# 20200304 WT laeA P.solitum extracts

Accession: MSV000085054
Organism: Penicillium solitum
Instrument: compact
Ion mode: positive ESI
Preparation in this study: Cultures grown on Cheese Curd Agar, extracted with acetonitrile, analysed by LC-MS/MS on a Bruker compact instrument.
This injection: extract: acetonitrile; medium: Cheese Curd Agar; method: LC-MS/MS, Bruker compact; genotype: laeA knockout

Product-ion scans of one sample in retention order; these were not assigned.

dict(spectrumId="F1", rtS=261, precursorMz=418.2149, data=[(116.069, 100), (117.073, 14), (185.114, 15), (274.142, 11), (309.157, 11), (309.683, 13), (313.034, 13), (313.218, 11), (341.127, 12), (344.042, 11), (358.170, 14), (370.139, 12), (377.235, 15), (378.127, 12)])

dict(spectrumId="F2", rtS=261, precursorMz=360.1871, data=[(102.055, 23), (113.965, 15), (114.059, 14), (116.072, 42), (120.080, 100), (121.087, 14), (129.096, 26), (157.022, 17), (207.064, 15), (213.122, 82), (217.017, 15), (217.136, 35), (223.025, 18), (323.076, 18)])

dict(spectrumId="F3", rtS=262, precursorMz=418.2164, data=[(110.071, 27), (113.059, 11), (116.070, 100), (120.080, 17), (129.105, 13), (136.075, 10), (145.000, 10), (246.170, 11), (253.110, 11), (260.100, 10), (281.096, 12), (338.731, 10), (346.688, 12), (388.120, 10)])

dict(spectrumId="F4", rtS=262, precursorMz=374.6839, data=[(116.070, 9), (120.081, 15), (122.061, 9), (129.104, 20), (147.113, 27), (167.080, 36), (185.092, 23), (185.129, 9), (217.132, 18), (233.093, 23), (239.098, 10), (244.168, 100), (245.124, 18), (306.847, 9)])

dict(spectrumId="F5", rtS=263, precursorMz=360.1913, data=[(95.050, 9), (95.086, 10), (103.052, 9), (116.072, 36), (120.080, 100), (121.085, 13), (126.052, 11), (129.099, 18), (193.937, 9), (194.126, 9), (213.123, 66), (214.129, 9), (218.132, 16), (227.013, 11)])

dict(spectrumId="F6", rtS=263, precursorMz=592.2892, data=[(120.082, 16), (183.160, 9), (201.126, 21), (217.134, 100), (229.116, 18), (245.132, 27), (246.130, 12), (263.133, 9), (267.134, 42), (289.221, 8), (326.178, 9), (346.175, 31), (364.191, 34), (365.221, 8)])

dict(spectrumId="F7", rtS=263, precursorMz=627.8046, data=[(129.109, 13), (147.074, 33), (203.102, 34), (204.097, 16), (227.066, 24), (244.089, 44), (261.119, 100), (262.113, 18), (271.134, 18), (400.196, 21), (417.214, 44), (417.264, 16), (497.247, 25), (498.277, 14)])

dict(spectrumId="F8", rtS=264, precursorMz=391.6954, data=[(110.070, 33), (120.082, 100), (127.089, 24), (136.073, 75), (149.025, 41), (155.082, 27), (165.052, 30), (183.153, 41), (197.127, 33), (271.102, 55), (293.109, 28), (315.185, 22), (318.159, 36), (351.206, 24)])

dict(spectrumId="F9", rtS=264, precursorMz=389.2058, data=[(101.071, 26), (110.072, 26), (120.079, 100), (136.078, 55), (141.957, 27), (155.083, 40), (182.083, 76), (217.131, 25), (247.114, 44), (252.130, 30), (271.102, 45), (310.217, 26), (318.661, 32), (365.223, 28)])

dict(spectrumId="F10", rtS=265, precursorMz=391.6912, data=[(110.071, 33), (120.081, 100), (121.083, 17), (165.055, 17), (182.081, 26), (183.149, 27), (197.125, 32), (247.103, 19), (268.166, 29), (271.107, 58), (311.161, 25), (318.154, 59), (318.660, 16), (368.232, 18)])

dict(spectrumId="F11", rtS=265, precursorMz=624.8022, data=[(147.075, 36), (203.102, 100), (204.110, 14), (227.065, 9), (244.089, 15), (261.117, 80), (262.124, 13), (399.195, 12), (417.203, 18), (469.238, 9), (497.230, 22), (546.588, 9), (596.334, 12), (622.022, 15)])

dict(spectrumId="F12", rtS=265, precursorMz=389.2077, data=[(101.070, 26), (110.071, 61), (120.080, 100), (128.067, 23), (136.073, 86), (165.054, 38), (182.080, 43), (197.131, 24), (247.111, 55), (271.106, 48), (293.107, 44), (318.161, 37), (318.671, 22), (351.200, 27)])

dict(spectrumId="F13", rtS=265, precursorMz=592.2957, data=[(120.080, 17), (148.070, 11), (156.074, 15), (201.122, 32), (217.133, 100), (229.120, 33), (245.129, 59), (246.135, 13), (247.133, 14), (267.131, 38), (346.183, 37), (364.207, 35), (365.191, 13), (366.193, 11)])

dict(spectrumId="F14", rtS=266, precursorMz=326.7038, data=[(116.071, 13), (120.080, 100), (129.101, 27), (136.072, 7), (147.073, 9), (185.165, 10), (211.144, 8), (226.155, 16), (244.128, 28), (246.866, 10), (264.872, 7), (279.138, 8), (285.271, 8), (320.164, 10)])

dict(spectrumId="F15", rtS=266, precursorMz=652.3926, data=[(129.102, 10), (147.077, 11), (169.130, 16), (183.152, 10), (185.165, 7), (199.108, 6), (203.102, 9), (213.159, 17), (244.130, 100), (245.127, 17), (310.208, 16), (311.219, 6), (343.198, 6), (538.280, 6)])

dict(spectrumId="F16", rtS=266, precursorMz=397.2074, data=[(116.072, 100), (120.088, 11), (129.099, 13), (144.131, 11), (183.146, 14), (207.033, 11), (218.877, 12), (220.866, 19), (238.867, 14), (251.158, 13), (315.379, 10), (321.813, 14), (382.264, 15), (389.306, 10)])

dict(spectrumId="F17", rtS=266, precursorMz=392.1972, data=[(110.071, 100), (112.092, 8), (120.081, 71), (127.090, 14), (129.101, 12), (136.078, 14), (138.073, 10), (155.082, 37), (156.084, 12), (183.149, 22), (240.172, 10), (253.097, 13), (271.103, 64), (329.181, 12)])

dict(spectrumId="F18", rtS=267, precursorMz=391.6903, data=[(110.070, 35), (120.081, 100), (129.100, 16), (136.077, 20), (155.080, 28), (182.077, 27), (183.147, 16), (217.133, 19), (247.108, 19), (252.142, 21), (271.104, 78), (318.160, 60), (318.655, 36), (337.220, 32)])

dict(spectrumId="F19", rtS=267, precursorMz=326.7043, data=[(116.072, 19), (120.081, 100), (121.084, 11), (129.101, 37), (136.076, 9), (147.077, 17), (169.130, 10), (185.164, 21), (213.163, 9), (218.866, 9), (226.157, 22), (244.129, 13), (246.863, 15), (279.135, 12)])

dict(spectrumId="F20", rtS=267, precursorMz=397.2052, data=[(110.069, 45), (116.071, 100), (116.090, 14), (129.101, 17), (136.077, 12), (183.999, 12), (211.144, 13), (220.865, 22), (238.879, 14), (239.105, 13), (254.166, 16), (270.898, 14), (305.194, 14), (354.197, 13)])

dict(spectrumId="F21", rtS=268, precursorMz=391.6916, data=[(110.070, 39), (120.080, 100), (121.083, 21), (127.085, 14), (136.074, 11), (155.083, 28), (183.146, 12), (224.069, 10), (228.175, 8), (271.104, 40), (272.102, 11), (318.163, 42), (318.660, 13), (337.223, 14)])

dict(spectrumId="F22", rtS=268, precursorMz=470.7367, data=[(129.102, 39), (133.061, 100), (134.046, 20), (145.068, 18), (183.150, 18), (211.138, 19), (212.106, 21), (244.091, 18), (254.155, 22), (324.160, 15), (325.190, 33), (397.467, 18), (422.238, 16), (447.134, 22)])

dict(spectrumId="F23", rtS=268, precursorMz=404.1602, data=[(106.049, 26), (159.090, 64), (187.083, 19), (188.069, 62), (189.073, 24), (205.096, 100), (206.095, 30), (212.102, 42), (254.162, 36), (274.114, 22), (292.127, 28), (315.177, 21), (346.190, 19), (384.878, 17)])

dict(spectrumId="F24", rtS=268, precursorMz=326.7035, data=[(116.069, 13), (120.080, 100), (121.084, 9), (129.103, 28), (136.077, 12), (190.871, 7), (202.868, 8), (226.156, 16), (244.127, 14), (246.863, 13), (264.875, 8), (279.131, 11), (285.278, 8), (310.183, 6)])

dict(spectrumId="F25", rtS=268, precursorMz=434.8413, data=[(101.071, 18), (102.058, 12), (116.071, 10), (129.102, 13), (130.050, 18), (147.074, 22), (185.097, 10), (203.102, 100), (204.097, 12), (388.156, 11), (395.824, 16), (401.822, 40), (402.152, 11), (431.168, 19)])

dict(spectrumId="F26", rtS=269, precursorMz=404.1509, data=[(102.059, 19), (130.067, 18), (148.061, 21), (159.088, 37), (188.072, 66), (199.073, 18), (205.093, 100), (212.107, 42), (254.170, 47), (325.193, 21), (339.865, 18), (387.267, 22), (388.229, 19), (395.267, 19)])

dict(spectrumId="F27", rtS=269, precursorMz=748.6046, data=[(130.049, 19), (147.076, 100), (260.154, 15), (389.209, 7), (489.150, 10), (567.279, 7), (587.684, 8), (647.609, 7), (715.616, 7), (717.283, 11), (745.383, 7), (746.375, 7), (746.421, 7), (748.603, 8)])

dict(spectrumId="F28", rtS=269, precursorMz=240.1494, data=[(96.939, 14), (101.932, 13), (109.065, 18), (110.070, 100), (113.962, 15), (114.969, 16), (119.086, 13), (130.965, 31), (157.064, 19), (169.000, 15), (170.911, 14), (172.991, 15), (178.140, 18), (185.147, 13)])

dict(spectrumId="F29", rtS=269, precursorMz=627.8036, data=[(101.071, 9), (129.101, 16), (147.076, 32), (203.103, 100), (204.108, 9), (226.082, 9), (244.094, 42), (261.120, 96), (262.121, 11), (271.141, 12), (400.184, 12), (417.212, 31), (497.240, 21), (530.284, 10)])

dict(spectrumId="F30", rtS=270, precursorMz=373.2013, data=[(95.049, 36), (113.061, 100), (114.059, 21), (116.072, 27), (131.083, 76), (149.090, 24), (185.094, 21), (226.152, 19), (243.145, 15), (244.161, 17), (244.179, 16), (245.135, 16), (279.162, 25), (285.010, 20)])

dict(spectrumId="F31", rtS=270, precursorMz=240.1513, data=[(95.087, 10), (110.071, 100), (110.117, 8), (111.082, 10), (112.957, 11), (113.966, 10), (116.074, 8), (130.963, 10), (138.064, 11), (166.065, 19), (178.133, 45), (207.030, 8), (223.152, 18), (234.124, 11)])

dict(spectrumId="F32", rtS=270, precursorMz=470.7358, data=[(102.057, 33), (116.036, 16), (130.047, 19), (133.062, 100), (133.083, 17), (134.042, 24), (212.096, 22), (227.064, 29), (244.095, 30), (245.076, 33), (325.185, 30), (388.150, 21), (397.184, 20), (399.142, 20)])

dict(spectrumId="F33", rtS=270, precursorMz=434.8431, data=[(101.073, 45), (113.061, 19), (129.102, 18), (130.053, 17), (147.078, 42), (169.132, 21), (203.101, 100), (395.820, 23), (401.823, 43), (402.152, 26), (402.492, 18), (415.838, 24), (416.502, 21), (431.169, 40)])

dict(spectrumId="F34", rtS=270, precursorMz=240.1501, data=[(110.073, 100), (112.970, 11), (116.071, 29), (121.064, 12), (130.970, 12), (138.062, 10), (138.076, 10), (158.951, 11), (166.061, 27), (176.959, 11), (178.128, 25), (206.133, 12), (223.155, 15), (234.123, 12)])

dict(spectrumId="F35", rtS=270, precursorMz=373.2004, data=[(95.053, 18), (113.059, 100), (114.053, 20), (116.072, 24), (129.100, 30), (130.113, 13), (131.081, 48), (136.077, 13), (149.091, 23), (167.083, 19), (217.131, 19), (226.156, 26), (243.144, 14), (244.165, 38)])

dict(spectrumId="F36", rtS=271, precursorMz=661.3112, data=[(181.099, 11), (191.085, 20), (199.106, 11), (227.100, 13), (233.129, 38), (245.089, 18), (261.139, 16), (356.128, 100), (357.120, 11), (374.141, 17), (375.127, 10), (441.208, 29), (469.213, 10), (512.983, 11)])

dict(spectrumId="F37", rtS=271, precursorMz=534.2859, data=[(110.073, 12), (116.070, 24), (148.058, 12), (171.086, 8), (181.103, 10), (183.160, 10), (213.124, 100), (226.091, 8), (340.707, 8), (348.151, 10), (376.418, 10), (460.004, 10), (503.840, 10), (518.275, 8)])

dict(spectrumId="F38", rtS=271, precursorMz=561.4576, data=[(101.076, 9), (102.054, 28), (130.054, 30), (147.076, 100), (148.078, 11), (211.148, 9), (215.135, 6), (326.171, 6), (421.937, 7), (438.776, 6), (489.929, 8), (503.567, 6), (504.766, 7), (548.249, 7)])

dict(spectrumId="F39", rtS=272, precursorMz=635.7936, data=[(169.136, 21), (197.130, 23), (203.099, 100), (204.106, 20), (211.145, 15), (217.129, 18), (314.172, 33), (315.166, 12), (342.161, 13), (586.264, 59), (586.771, 34), (586.850, 12), (587.270, 26), (635.799, 94)])

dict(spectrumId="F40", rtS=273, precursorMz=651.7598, data=[(169.133, 11), (203.099, 100), (244.129, 89), (245.131, 10), (274.153, 10), (310.213, 13), (409.273, 12), (440.251, 40), (441.261, 14), (515.202, 12), (550.733, 9), (551.211, 11), (629.747, 15), (651.752, 9)])

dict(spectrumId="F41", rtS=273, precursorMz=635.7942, data=[(129.100, 15), (130.052, 16), (169.133, 14), (197.130, 21), (203.101, 100), (213.126, 15), (310.209, 20), (314.169, 16), (342.164, 35), (586.260, 59), (586.314, 16), (586.767, 48), (587.286, 14), (630.858, 14)])

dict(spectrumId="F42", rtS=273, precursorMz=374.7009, data=[(114.057, 16), (116.071, 100), (120.080, 27), (129.102, 52), (131.079, 14), (136.073, 24), (217.134, 99), (226.159, 88), (227.158, 26), (244.163, 21), (245.124, 24), (246.165, 13), (279.137, 24), (361.228, 12)])

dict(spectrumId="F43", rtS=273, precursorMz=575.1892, data=[(130.054, 44), (147.075, 50), (148.060, 100), (235.097, 69), (461.729, 29), (482.753, 22), (496.268, 25), (505.267, 38), (535.332, 78), (561.262, 49), (569.759, 66), (569.810, 42), (570.277, 44), (570.766, 29)])

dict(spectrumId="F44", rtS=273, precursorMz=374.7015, data=[(113.064, 12), (116.070, 60), (120.082, 39), (129.101, 45), (131.081, 18), (136.077, 21), (149.093, 14), (217.133, 78), (226.155, 100), (227.159, 18), (245.133, 17), (247.148, 13), (279.132, 37), (320.160, 14)])

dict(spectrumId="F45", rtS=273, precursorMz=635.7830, data=[(126.053, 17), (155.085, 14), (183.148, 19), (203.101, 100), (204.102, 16), (296.123, 17), (314.171, 29), (342.172, 29), (360.202, 23), (427.246, 13), (444.183, 14), (586.258, 43), (586.764, 25), (635.791, 68)])

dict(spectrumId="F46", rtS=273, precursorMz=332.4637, data=[(110.080, 18), (120.079, 15), (130.047, 21), (175.085, 29), (183.146, 17), (184.099, 15), (203.082, 19), (212.104, 18), (221.091, 100), (248.859, 15), (272.183, 16), (281.124, 16), (311.108, 16), (311.174, 19)])

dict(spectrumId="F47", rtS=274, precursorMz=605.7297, data=[(102.058, 20), (148.063, 20), (185.168, 26), (235.093, 22), (450.214, 27), (498.229, 40), (498.712, 83), (499.201, 21), (499.696, 38), (505.322, 19), (517.201, 23), (535.318, 19), (596.726, 34), (605.736, 100)])

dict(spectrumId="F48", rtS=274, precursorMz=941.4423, data=[(212.097, 39), (325.186, 79), (394.233, 22), (407.131, 23), (422.243, 24), (507.317, 29), (535.312, 48), (535.350, 30), (592.343, 26), (617.275, 100), (618.284, 38), (732.329, 20), (828.380, 39), (941.456, 86)])

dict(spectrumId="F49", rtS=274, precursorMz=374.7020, data=[(116.071, 83), (117.073, 21), (120.080, 46), (129.104, 51), (136.084, 28), (175.092, 19), (217.131, 100), (226.154, 79), (227.156, 36), (245.125, 27), (279.136, 39), (342.180, 17), (361.231, 30), (371.201, 23)])

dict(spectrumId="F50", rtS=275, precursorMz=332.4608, data=[(127.083, 14), (130.053, 14), (134.040, 18), (175.112, 16), (198.152, 15), (203.080, 16), (212.100, 44), (213.110, 19), (221.094, 100), (221.136, 19), (230.110, 14), (258.045, 15), (281.127, 25), (316.165, 16)])

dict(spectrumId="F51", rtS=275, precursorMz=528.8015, data=[(102.059, 11), (129.103, 14), (185.161, 13), (244.130, 10), (279.133, 100), (280.135, 13), (340.212, 13), (357.181, 10), (375.747, 21), (384.097, 10), (438.762, 14), (466.100, 11), (495.685, 13), (528.802, 32)])

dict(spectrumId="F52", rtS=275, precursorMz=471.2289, data=[(102.055, 73), (116.034, 21), (130.048, 22), (134.045, 100), (199.071, 13), (211.146, 22), (212.103, 33), (217.083, 17), (245.076, 54), (246.084, 14), (254.167, 13), (325.188, 30), (389.134, 10), (422.243, 20)])

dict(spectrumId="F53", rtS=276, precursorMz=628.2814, data=[(129.103, 18), (148.061, 21), (157.097, 16), (203.102, 66), (204.104, 14), (244.096, 11), (245.075, 24), (262.104, 100), (271.140, 10), (272.127, 11), (401.166, 14), (418.197, 18), (479.226, 9), (497.246, 15)])

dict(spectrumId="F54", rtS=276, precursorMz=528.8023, data=[(213.127, 8), (244.112, 8), (245.081, 10), (279.133, 100), (280.133, 26), (297.199, 9), (376.234, 12), (424.282, 8), (424.791, 11), (435.278, 9), (438.260, 22), (459.667, 8), (510.732, 8), (528.809, 25)])

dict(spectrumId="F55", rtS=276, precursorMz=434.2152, data=[(101.072, 13), (102.053, 33), (111.074, 11), (116.069, 14), (120.079, 14), (129.101, 32), (130.045, 13), (148.055, 15), (203.100, 26), (211.147, 13), (229.111, 13), (263.138, 100), (264.138, 14), (340.809, 18)])

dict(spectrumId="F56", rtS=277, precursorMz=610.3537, data=[(183.148, 64), (211.150, 41), (212.097, 56), (270.125, 16), (286.175, 100), (287.175, 31), (307.181, 33), (308.157, 39), (325.183, 30), (326.196, 23), (400.213, 19), (422.236, 54), (497.279, 27), (610.360, 20)])

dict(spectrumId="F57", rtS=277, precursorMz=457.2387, data=[(98.058, 29), (104.052, 15), (116.069, 52), (120.080, 44), (129.105, 17), (195.111, 25), (217.131, 100), (218.142, 25), (241.075, 13), (245.128, 47), (263.137, 29), (360.188, 23), (379.093, 14), (457.244, 15)])

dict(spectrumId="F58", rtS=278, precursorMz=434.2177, data=[(101.079, 29), (102.057, 72), (110.070, 25), (129.065, 31), (129.102, 69), (130.050, 49), (130.103, 30), (136.041, 32), (183.149, 39), (212.102, 26), (240.108, 24), (263.140, 100), (264.142, 56), (390.136, 54)])

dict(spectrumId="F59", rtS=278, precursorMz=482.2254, data=[(102.052, 27), (134.043, 42), (167.085, 20), (169.130, 20), (212.106, 31), (213.125, 28), (215.137, 28), (254.145, 20), (327.202, 20), (425.686, 100), (426.188, 30), (426.236, 19), (426.694, 34), (427.194, 20)])

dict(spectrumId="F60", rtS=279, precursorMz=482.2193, data=[(102.059, 22), (155.081, 29), (211.142, 19), (213.122, 22), (215.139, 42), (229.152, 23), (254.164, 17), (268.169, 17), (367.243, 17), (413.200, 18), (425.688, 100), (426.181, 48), (426.692, 26), (467.121, 17)])

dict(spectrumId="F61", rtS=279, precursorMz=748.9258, data=[(102.054, 14), (148.061, 100), (243.135, 10), (498.707, 11), (608.488, 10), (634.828, 10), (655.259, 18), (655.775, 13), (661.897, 11), (667.256, 10), (678.414, 10), (682.207, 15), (715.941, 12), (716.284, 17)])

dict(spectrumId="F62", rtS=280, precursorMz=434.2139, data=[(102.053, 39), (110.072, 36), (116.070, 18), (129.067, 46), (129.102, 100), (130.049, 63), (136.038, 39), (181.055, 18), (229.103, 19), (240.132, 20), (294.020, 27), (311.043, 24), (352.129, 22), (422.114, 43)])

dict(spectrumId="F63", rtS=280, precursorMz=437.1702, data=[(102.055, 100), (129.101, 38), (130.049, 46), (148.060, 76), (245.080, 24), (262.108, 21), (340.810, 31), (388.155, 31), (388.818, 19), (416.167, 38), (416.833, 20), (431.168, 30), (431.505, 23), (431.834, 22)])

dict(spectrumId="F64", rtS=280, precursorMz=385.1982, data=[(95.049, 16), (110.070, 8), (113.060, 100), (114.054, 32), (120.083, 7), (129.104, 8), (131.081, 41), (155.078, 6), (173.089, 17), (183.147, 6), (231.121, 6), (243.146, 8), (246.167, 7), (251.173, 7)])

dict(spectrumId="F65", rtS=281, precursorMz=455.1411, data=[(116.079, 67), (136.078, 72), (307.057, 65), (342.177, 100), (372.866, 74), (406.469, 92), (406.803, 60), (408.183, 82), (418.138, 68), (431.836, 63), (434.288, 72), (446.162, 70), (449.186, 65), (453.236, 76)])

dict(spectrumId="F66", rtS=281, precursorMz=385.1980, data=[(95.048, 12), (110.072, 5), (113.060, 100), (114.057, 12), (131.081, 45), (155.079, 5), (173.092, 18), (225.133, 5), (231.111, 5), (308.683, 5)])

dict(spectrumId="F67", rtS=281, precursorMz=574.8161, data=[(169.136, 29), (197.128, 36), (230.112, 45), (251.146, 33), (258.107, 77), (326.204, 24), (348.210, 23), (409.201, 17), (437.209, 29), (446.274, 100), (446.767, 70), (525.320, 21), (565.814, 38), (566.321, 58)])

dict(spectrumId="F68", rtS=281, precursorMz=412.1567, data=[(113.060, 100), (114.062, 12), (116.067, 8), (129.102, 18), (237.035, 9), (281.067, 8), (294.059, 9), (308.066, 9), (310.187, 7), (323.064, 8), (359.088, 10), (361.130, 11), (377.117, 7), (381.168, 10)])

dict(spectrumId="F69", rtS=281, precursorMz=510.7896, data=[(185.170, 52), (197.131, 51), (199.110, 54), (209.095, 48), (211.140, 51), (213.120, 37), (263.168, 45), (280.172, 100), (308.155, 64), (309.163, 43), (330.195, 38), (348.213, 65), (348.709, 37), (393.248, 85)])

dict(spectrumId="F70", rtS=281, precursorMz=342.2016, data=[(110.068, 25), (112.090, 15), (116.071, 28), (122.074, 23), (130.066, 18), (132.101, 67), (138.091, 18), (149.939, 16), (183.113, 100), (183.150, 20), (184.119, 17), (280.069, 24), (299.047, 51), (317.062, 43)])

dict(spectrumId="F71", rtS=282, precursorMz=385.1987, data=[(95.049, 22), (96.044, 5), (113.059, 100), (114.056, 18), (131.081, 48), (173.093, 25), (243.138, 7), (299.049, 4)])

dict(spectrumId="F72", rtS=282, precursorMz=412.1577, data=[(95.048, 11), (110.078, 7), (113.060, 100), (114.060, 14), (116.069, 8), (120.080, 11), (197.126, 9), (252.042, 8), (281.070, 8), (293.060, 9), (334.089, 7), (347.089, 9), (361.091, 9), (366.115, 7)])

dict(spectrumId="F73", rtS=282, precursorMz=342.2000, data=[(132.101, 42), (138.092, 15), (139.002, 10), (139.098, 8), (155.118, 20), (164.992, 14), (183.110, 100), (184.119, 18), (197.068, 11), (219.878, 10), (285.170, 11), (299.050, 43), (317.056, 32), (338.121, 9)])

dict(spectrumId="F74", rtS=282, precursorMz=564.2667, data=[(102.057, 26), (129.103, 77), (130.103, 36), (134.044, 29), (148.061, 27), (157.093, 100), (228.051, 34), (229.155, 55), (233.119, 65), (245.079, 67), (262.104, 54), (290.134, 46), (448.724, 38), (497.237, 33)])

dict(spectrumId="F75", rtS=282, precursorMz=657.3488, data=[(171.109, 15), (183.148, 100), (211.147, 67), (217.137, 22), (245.118, 53), (246.125, 22), (328.223, 18), (391.227, 15), (409.232, 19), (489.232, 20), (508.312, 14), (544.275, 50), (545.273, 21), (546.310, 15)])

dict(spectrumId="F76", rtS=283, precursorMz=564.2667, data=[(129.103, 100), (148.066, 56), (157.100, 76), (203.063, 29), (229.151, 71), (233.108, 44), (245.082, 38), (262.104, 76), (272.127, 42), (290.132, 31), (347.662, 28), (385.193, 37), (425.233, 40), (497.243, 45)])

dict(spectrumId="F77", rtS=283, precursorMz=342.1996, data=[(116.073, 20), (132.100, 46), (133.111, 9), (138.093, 22), (155.119, 21), (165.019, 10), (167.097, 10), (183.114, 100), (224.794, 10), (234.843, 11), (245.829, 13), (271.049, 17), (299.047, 25), (317.054, 13)])

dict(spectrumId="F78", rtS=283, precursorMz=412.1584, data=[(95.049, 14), (113.060, 100), (116.070, 9), (221.036, 6), (229.021, 5), (265.062, 10), (293.067, 6), (339.070, 7), (361.084, 10), (363.105, 5), (365.113, 6), (365.137, 6), (373.108, 5), (378.120, 5)])

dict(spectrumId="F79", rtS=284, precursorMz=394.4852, data=[(113.060, 100), (116.034, 23), (116.070, 31), (129.100, 36), (134.043, 59), (148.068, 21), (201.100, 22), (263.112, 25), (281.113, 44), (308.183, 24), (314.841, 28), (340.813, 21), (380.660, 25), (389.822, 22)])

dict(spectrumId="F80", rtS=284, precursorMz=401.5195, data=[(113.058, 100), (127.087, 22), (155.077, 29), (226.152, 21), (240.185, 26), (268.169, 32), (315.818, 48), (359.192, 20), (375.169, 23), (375.721, 23), (395.847, 48), (396.134, 23), (396.178, 30), (399.261, 22)])

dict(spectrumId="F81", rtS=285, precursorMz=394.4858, data=[(101.070, 22), (113.059, 92), (116.033, 40), (116.069, 100), (129.102, 22), (134.046, 77), (148.059, 30), (201.121, 31), (227.106, 27), (229.110, 22), (281.111, 48), (340.809, 34), (343.116, 22), (390.127, 37)])

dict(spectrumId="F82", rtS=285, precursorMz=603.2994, data=[(116.070, 18), (130.048, 20), (199.078, 29), (200.137, 74), (217.083, 74), (228.131, 32), (244.093, 18), (245.076, 100), (246.083, 23), (331.128, 24), (359.120, 99), (360.117, 30), (427.169, 17), (444.200, 18)])

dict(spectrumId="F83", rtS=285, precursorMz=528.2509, data=[(102.058, 14), (120.082, 18), (133.060, 55), (201.121, 100), (212.099, 43), (227.067, 15), (244.131, 15), (262.110, 15), (274.114, 14), (396.197, 14), (406.148, 23), (422.246, 15), (461.741, 15), (479.324, 12)])

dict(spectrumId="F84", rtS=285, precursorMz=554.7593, data=[(129.100, 23), (175.085, 26), (201.127, 19), (203.081, 45), (211.140, 36), (213.116, 38), (221.091, 100), (357.206, 19), (388.701, 24), (393.029, 19), (429.051, 20), (431.227, 33), (432.224, 18), (529.257, 19)])

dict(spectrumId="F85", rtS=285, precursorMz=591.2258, data=[(116.070, 20), (129.103, 30), (409.069, 22), (448.464, 19), (475.181, 20), (510.711, 39), (512.714, 22), (525.203, 27), (533.711, 22), (582.229, 35), (582.270, 35), (583.248, 21), (583.767, 20), (591.230, 100)])

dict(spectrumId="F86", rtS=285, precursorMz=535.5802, data=[(211.144, 31), (213.121, 100), (326.205, 47), (444.210, 29), (448.904, 21), (481.220, 32), (481.578, 42), (502.923, 20), (503.254, 61), (503.588, 48), (517.767, 21), (518.251, 19), (521.446, 23), (535.573, 71)])

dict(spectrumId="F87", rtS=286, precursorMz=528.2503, data=[(102.057, 32), (133.062, 91), (134.064, 18), (183.149, 21), (201.125, 100), (212.100, 77), (227.072, 21), (244.094, 48), (244.130, 26), (262.100, 39), (309.153, 30), (406.149, 31), (422.225, 17), (462.244, 21)])

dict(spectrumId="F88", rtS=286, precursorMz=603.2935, data=[(199.070, 33), (200.140, 66), (217.080, 52), (217.101, 26), (226.086, 20), (228.134, 19), (244.088, 30), (245.077, 79), (245.200, 21), (331.137, 19), (342.198, 18), (359.120, 100), (360.125, 22), (427.178, 25)])

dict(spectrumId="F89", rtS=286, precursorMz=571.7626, data=[(133.059, 28), (169.140, 18), (197.125, 18), (212.107, 27), (230.114, 29), (240.104, 20), (258.106, 73), (409.207, 22), (437.202, 38), (446.274, 100), (446.777, 24), (525.311, 14), (565.824, 66), (566.312, 33)])

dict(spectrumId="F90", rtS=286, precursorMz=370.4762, data=[(129.098, 13), (130.057, 13), (133.933, 13), (141.102, 23), (184.096, 16), (186.053, 14), (201.123, 100), (212.103, 28), (214.966, 14), (257.891, 12), (295.682, 17), (327.093, 20), (346.127, 15), (355.085, 36)])

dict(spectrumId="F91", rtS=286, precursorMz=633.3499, data=[(101.074, 17), (148.056, 17), (183.147, 43), (211.144, 100), (212.101, 37), (213.119, 27), (292.137, 22), (293.117, 41), (308.209, 38), (310.144, 31), (339.210, 42), (520.278, 18), (520.305, 17), (633.344, 18)])
